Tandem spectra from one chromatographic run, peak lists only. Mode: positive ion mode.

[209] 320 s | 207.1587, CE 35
strong (>30%): 150.958 133.022 145.060
medium (5-30%): 88.899 189.013
weak (<5%): 160.901 178.937 165.898

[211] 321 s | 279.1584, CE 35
strong (>30%): 204.836
medium (5-30%): 261.088 148.913 166.929 200.961 237.862 233.057 237.147
weak (<5%): 251.089 221.184 235.188 197.242 207.114 160.990 243.273 162.929 145.191 122.906 216.966 165.192 134.994 179.146

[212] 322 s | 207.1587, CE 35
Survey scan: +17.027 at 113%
strong (>30%): 151.002 133.094 145.046
medium (5-30%): 88.897 189.093 161.118
weak (<5%): 179.024 164.947 165.841 100.988 149.008 162.947 191.176

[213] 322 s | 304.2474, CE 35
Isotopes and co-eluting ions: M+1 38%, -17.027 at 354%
strong (>30%): 262.825
medium (5-30%): 287.021 286.214 263.852 280.698 259.017 292.043
weak (<5%): 218.980 259.998 257.878 233.052 209.127 189.173

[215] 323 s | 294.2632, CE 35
strong (>30%): 248.986
medium (5-30%): 276.077
weak (<5%): 252.983

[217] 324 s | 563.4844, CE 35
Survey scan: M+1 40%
strong (>30%): 254.978 313.057 325.205
medium (5-30%): 527.538 545.024 476.763 447.129 539.657 371.270 282.354 521.732 516.924 268.859 369.661 367.155 514.267 548.607

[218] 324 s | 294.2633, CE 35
strong (>30%): 249.028
medium (5-30%): 252.967 276.119
weak (<5%): 253.912 173.027

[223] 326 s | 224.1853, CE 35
strong (>30%): 182.892 207.074
medium (5-30%): 206.163 208.128 178.062
weak (<5%): 196.194

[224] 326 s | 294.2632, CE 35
strong (>30%): 249.098
medium (5-30%): 252.870
weak (<5%): 247.878 275.899 277.255

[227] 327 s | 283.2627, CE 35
strong (>30%): 265.213 133.014 247.202 177.230
medium (5-30%): 88.984 195.195 94.970 242.026 213.090 149.155 108.992 135.097 237.015 121.056 123.076 267.053 107.065 238.996 227.203 163.164 255.234 111.062

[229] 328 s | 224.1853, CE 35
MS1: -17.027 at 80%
strong (>30%): 182.886 207.176
medium (5-30%): 178.009
weak (<5%): 208.062 176.971

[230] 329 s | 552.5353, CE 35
strong (>30%): 535.090
medium (5-30%): 507.364 313.249 494.347 473.543 549.152 251.237 221.173 499.444
weak (<5%): 511.728 420.123 177.134

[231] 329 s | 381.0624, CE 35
strong (>30%): 362.728 340.120
medium (5-30%): 321.273 268.894 371.809 335.245 235.297 318.015 345.252 338.300 365.166 357.845 292.211 352.816 322.283 211.036 137.123 308.139 281.187
weak (<5%): 147.113 316.992

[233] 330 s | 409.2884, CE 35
strong (>30%): 391.095 368.155 318.860 297.684
medium (5-30%): 313.213 381.738 338.224 393.235 217.106 269.234 281.063 365.811 219.891 370.959 380.655 330.019 379.988 148.974 345.419 199.015 283.064 250.888

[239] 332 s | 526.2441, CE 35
strong (>30%): 466.892 435.908 265.114 480.012
medium (5-30%): 507.984 286.985 502.123 509.432 484.779 401.995 381.964 411.896 445.113

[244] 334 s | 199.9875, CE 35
strong (>30%): 158.822
weak (<5%): 181.953

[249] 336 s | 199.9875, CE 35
strong (>30%): 158.896
weak (<5%): 181.992 181.114

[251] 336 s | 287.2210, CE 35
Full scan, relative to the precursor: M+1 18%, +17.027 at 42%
strong (>30%): 269.154 203.004 174.876 245.276 224.863 187.019
medium (5-30%): 223.115 246.157 259.251 229.242 188.906 227.138 231.263 98.886 169.022 110.930 149.090 255.292 243.131 213.010 177.191 240.970

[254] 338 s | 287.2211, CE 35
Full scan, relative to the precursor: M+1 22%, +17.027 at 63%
strong (>30%): 269.243 203.045 268.336 174.932
medium (5-30%): 241.070 259.050 224.893 223.076 161.166 213.162 198.926 232.936 258.196 163.089 251.012 270.298 229.082 275.766 211.083 135.041 113.071 168.790

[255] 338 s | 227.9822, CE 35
strong (>30%): 186.886
medium (5-30%): 210.139
weak (<5%): 209.163 211.150 193.012

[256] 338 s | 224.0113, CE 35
strong (>30%): 182.880 207.187
medium (5-30%): 208.157 200.864
weak (<5%): 153.064 152.055 177.985 195.947 180.021 165.013

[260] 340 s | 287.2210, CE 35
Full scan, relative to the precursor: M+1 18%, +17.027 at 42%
strong (>30%): 268.933 174.994
medium (5-30%): 225.006 203.045 259.188 241.073 222.930 246.076 242.135 124.970 206.835 230.978 201.131 208.996 187.043 245.306 111.105 149.065 270.291 169.040 198.954 177.104

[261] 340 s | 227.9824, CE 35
strong (>30%): 186.908
weak (<5%): 209.144 210.154 191.103

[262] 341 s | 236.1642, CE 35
strong (>30%): 166.122
medium (5-30%): 151.007
weak (<5%): 221.121 180.095

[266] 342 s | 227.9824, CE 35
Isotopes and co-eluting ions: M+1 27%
strong (>30%): 186.894
medium (5-30%): 210.094
weak (<5%): 191.191 211.042 209.174 192.968

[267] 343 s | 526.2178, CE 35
strong (>30%): 392.128 482.901 218.900 486.746 508.423 233.031 254.921 466.719 447.105 509.138 480.288 507.772

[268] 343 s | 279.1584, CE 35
strong (>30%): 204.898
medium (5-30%): 148.983 261.239 167.001 237.933
weak (<5%): 251.070 200.997 243.186 233.043 235.170 178.998 95.106

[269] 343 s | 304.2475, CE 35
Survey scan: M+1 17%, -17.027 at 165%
strong (>30%): 262.758 286.258 287.146
medium (5-30%): 280.701 263.904 258.820 283.299 218.958 257.925 223.219
weak (<5%): 199.173 236.152 220.206 294.706 284.018 254.897

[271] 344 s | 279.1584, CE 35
strong (>30%): 204.847 149.051
medium (5-30%): 166.940 261.288
weak (<5%): 238.095 163.141 200.992 206.912 221.085 233.060 223.088 161.080 136.910 251.094 242.990 165.099 202.968

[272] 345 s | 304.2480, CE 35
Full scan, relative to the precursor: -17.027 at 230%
strong (>30%): 262.836 286.911
medium (5-30%): 286.111 258.941 292.092 280.694 263.854 260.030 218.813 232.025 258.019 283.288 244.801
weak (<5%): 276.808 240.962 113.071 199.024 188.036 141.044 226.893 176.789

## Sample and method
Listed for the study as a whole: Petroselinum crispum, blank sample
Instrument: LTQ-FT (Thermo Fisher Scientific)
Run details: treatment: greenhouse grown; cultivar: Paramount; organism: Petroselinum crispum; tissue: shoot
Study: LC-MS analysis of parsley
